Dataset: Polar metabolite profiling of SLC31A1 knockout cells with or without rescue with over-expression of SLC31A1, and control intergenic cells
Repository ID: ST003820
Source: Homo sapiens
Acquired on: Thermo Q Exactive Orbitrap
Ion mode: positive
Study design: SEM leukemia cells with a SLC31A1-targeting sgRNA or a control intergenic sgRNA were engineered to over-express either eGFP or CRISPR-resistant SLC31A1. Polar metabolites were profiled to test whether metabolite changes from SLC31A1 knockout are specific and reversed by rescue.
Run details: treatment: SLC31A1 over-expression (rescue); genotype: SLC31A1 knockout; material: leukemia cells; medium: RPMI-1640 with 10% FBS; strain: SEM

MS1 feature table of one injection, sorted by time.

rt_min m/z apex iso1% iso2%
13.11 585.960 2.8e5 - -
13.11 405.010 2.0e5 - -
13.13 250.038 2.5e5 - -
13.24 152.057 5.8e5 - -
13.24 247.165 3.9e5 - -
13.51 246.181 2.7e6 11 -
13.51 714.810 8.5e5 - -
13.54 779.519 6.7e5 - -
13.54 779.338 4.4e5 - -
13.54 216.632 4.0e5 - -
13.54 857.271 2.3e5 - -
13.54 176.092 2.2e5 - -
13.57 218.186 3.1e6 11 -
13.57 129.102 3.0e5 - -
13.60 84.081 3.2e5 - -
13.62 128.071 2.0e5 - -
13.65 714.644 1.4e6 - -
13.65 714.894 7.7e5 - -
13.65 154.124 6.7e5 - -
13.65 779.702 6.5e5 - -
13.65 714.476 6.4e5 - -
13.65 90.095 3.9e5 - -
13.65 857.371 3.7e5 - -
13.65 136.100 3.6e5 - -
13.65 204.171 3.5e5 - -
13.65 617.949 2.3e5 - -
13.68 714.727 1.0e6 - -
13.68 779.611 8.4e5 - -
13.68 128.107 3.4e5 - -
13.68 137.116 3.3e5 - -
13.70 779.429 7.1e5 - -
13.70 779.793 5.3e5 - -
13.70 779.976 2.9e5 - -
13.70 779.246 2.2e5 - -
13.73 304.066 3.0e6 11 -
13.73 665.129 1.9e6 24 7
13.73 714.560 9.6e5 - -
13.73 366.041 9.3e5 16 -
13.73 286.056 7.2e5 11 -
13.73 234.077 5.8e5 - -
13.73 258.061 5.1e5 - -
13.73 425.140 4.7e5 - -
13.73 555.147 4.6e5 - -
13.73 212.055 4.0e5 - -
13.73 453.172 3.7e5 - -
13.73 388.023 3.3e5 - -
13.73 98.096 2.5e5 - -
13.73 385.073 2.1e5 - -
13.76 276.071 8.5e5 15 -
13.76 194.045 5.4e5 - -
13.76 857.171 2.3e5 133 -
13.76 344.037 2.2e5 - -
13.78 715.061 3.2e5 - -
13.84 857.471 3.5e5 - -
13.89 113.107 3.2e6 - -
13.89 779.884 3.9e5 - -
13.95 714.978 6.1e5 - -
13.95 857.370 3.8e5 - -
13.97 111.092 1.8e6 - -
13.97 857.573 4.9e5 - -
13.97 184.181 2.9e5 - -
13.97 175.093 2.1e5 - -
14.00 131.081 8.5e5 - -
14.00 168.138 6.7e5 - -
14.00 714.393 3.2e5 - -
14.03 70.065 7.3e5 - -
14.03 100.112 4.5e5 - -
14.03 144.138 3.2e5 - -
14.05 83.060 2.7e6 - -
14.05 116.071 2.1e6 5 -
14.05 120.102 1.5e6 - -
14.05 144.982 1.4e6 - -
14.05 175.109 8.0e5 - -
14.05 779.337 4.9e5 - -
14.05 138.105 4.5e5 - -
14.05 175.134 3.6e5 - -
14.05 117.139 3.2e5 - -
14.05 248.197 2.5e5 - -
14.08 175.111 2.3e6 - -
14.08 175.112 1.6e6 - -
14.08 175.129 1.3e6 - -
14.08 102.128 1.3e6 - -
14.08 147.168 8.9e5 - -
14.08 175.056 5.7e5 - -
14.08 175.107 5.2e5 - -
14.08 113.071 5.0e5 - -
14.08 175.183 4.2e5 - -
14.08 710.365 3.0e5 - -
14.08 131.129 2.1e5 - -
14.11 70.065 8.5e5 - -
14.11 184.130 7.7e5 - -
14.11 414.006 5.7e5 - -
14.11 167.104 4.4e5 - -
14.11 219.083 4.4e5 - -
14.11 187.132 2.8e5 - -
14.11 175.145 2.4e5 - -
14.11 779.975 2.3e5 - -
14.11 828.589 2.2e5 - -
14.13 158.092 2.7e6 7 -
14.13 253.096 3.9e5 - -
14.13 185.118 3.7e5 - -
14.16 184.124 2.7e6 - -
14.16 175.127 2.3e6 - -
14.16 175.180 6.1e5 - -
14.16 157.108 5.4e5 - -
14.16 122.084 3.4e5 - -
14.16 114.103 3.1e5 - -
14.16 386.207 3.0e5 - -
14.19 175.125 1.6e6 - -
14.19 144.982 1.2e6 - -
14.19 197.101 9.3e5 - -
14.19 219.109 3.2e5 - -
14.19 174.088 2.2e5 - -
14.21 130.097 3.4e6 5 -
14.21 138.105 6.2e5 - -
14.21 185.134 3.6e5 - -
14.21 175.060 3.0e5 - -
14.21 185.138 2.4e5 - -
14.21 207.109 2.1e5 - -
14.24 112.087 4.6e5 - -
14.24 175.104 2.4e5 - -
14.27 185.119 3.5e5 - -
14.27 779.339 2.5e5 - -
14.27 712.221 2.1e5 - -
14.32 130.159 1.4e6 - -
14.35 127.098 3.0e6 - -
14.40 145.108 4.4e5 - -
14.48 113.107 3.1e6 - -
14.48 136.103 5.5e5 - -
14.48 252.163 2.4e5 37 -
14.51 146.092 2.2e5 - -
14.59 189.135 1.8e6 9 -
14.70 710.222 2.1e5 - -
15.22 113.107 3.0e6 - -
15.22 144.982 1.3e6 - -
15.38 159.168 2.6e5 - -
15.44 257.933 7.6e5 - -
15.44 262.888 2.5e5 - -
15.44 284.870 2.2e5 - -
15.71 158.165 3.0e6 - -
15.71 152.047 6.5e5 - -
15.71 116.045 3.9e5 - -
15.82 217.191 2.1e5 - -
15.84 109.101 3.6e5 - -
15.90 130.159 1.5e6 - -
15.90 117.066 8.6e5 - -
15.90 187.225 3.5e5 - -
15.98 140.082 4.5e5 - -
15.98 145.170 2.7e5 - -
16.01 177.087 6.8e5 - -
16.01 159.076 3.3e5 - -
16.01 99.055 2.7e5 - -
16.09 170.117 3.1e5 - -
16.17 169.133 2.5e5 - -
16.20 88.076 1.6e6 - -
16.20 445.978 2.3e5 - -
16.33 87.092 1.7e6 - -
16.41 176.103 4.1e5 - -
16.52 116.082 4.7e5 - -
16.71 147.076 2.7e5 - -
16.77 111.092 1.8e6 - -
16.90 172.133 2.3e6 - -
17.04 89.107 2.6e6 - -
17.04 163.071 2.6e5 - -
17.10 143.040 7.5e5 - -
17.10 173.136 2.3e5 - -
17.10 173.117 2.0e5 - -
17.18 75.055 3.3e5 - -
17.18 241.155 2.4e5 - -
17.18 392.288 2.4e5 - -
17.20 89.107 2.7e6 - -
17.20 119.040 2.0e5 - -
17.29 197.017 2.2e5 - -
17.31 374.904 3.0e5 - -
17.37 194.118 2.7e5 - -
17.39 89.107 3.1e6 - -
17.39 105.066 1.4e6 4 -
17.42 113.107 2.4e6 - -
17.48 129.139 3.3e6 - -
17.48 147.168 1.8e6 - -
17.48 135.076 1.1e6 - -
17.48 147.162 2.7e5 - -
17.50 89.107 3.3e6 5 -
17.50 112.112 1.1e6 - -
17.50 165.087 8.2e5 - -
17.50 215.223 2.7e5 - -
17.59 250.051 3.7e5 - -
17.61 194.115 1.5e6 - -
17.61 250.177 4.9e5 - -
17.61 180.964 4.4e5 - -
17.61 186.944 2.9e5 - -
17.61 209.126 2.1e5 - -
17.64 83.060 1.4e6 - -
17.64 140.971 5.1e5 - -
17.64 130.142 3.2e5 - -
17.64 226.936 2.7e5 - -
17.64 484.895 2.5e5 - -
17.67 256.058 2.7e5 - -
17.69 128.937 4.5e5 - -
17.69 128.969 3.4e5 - -
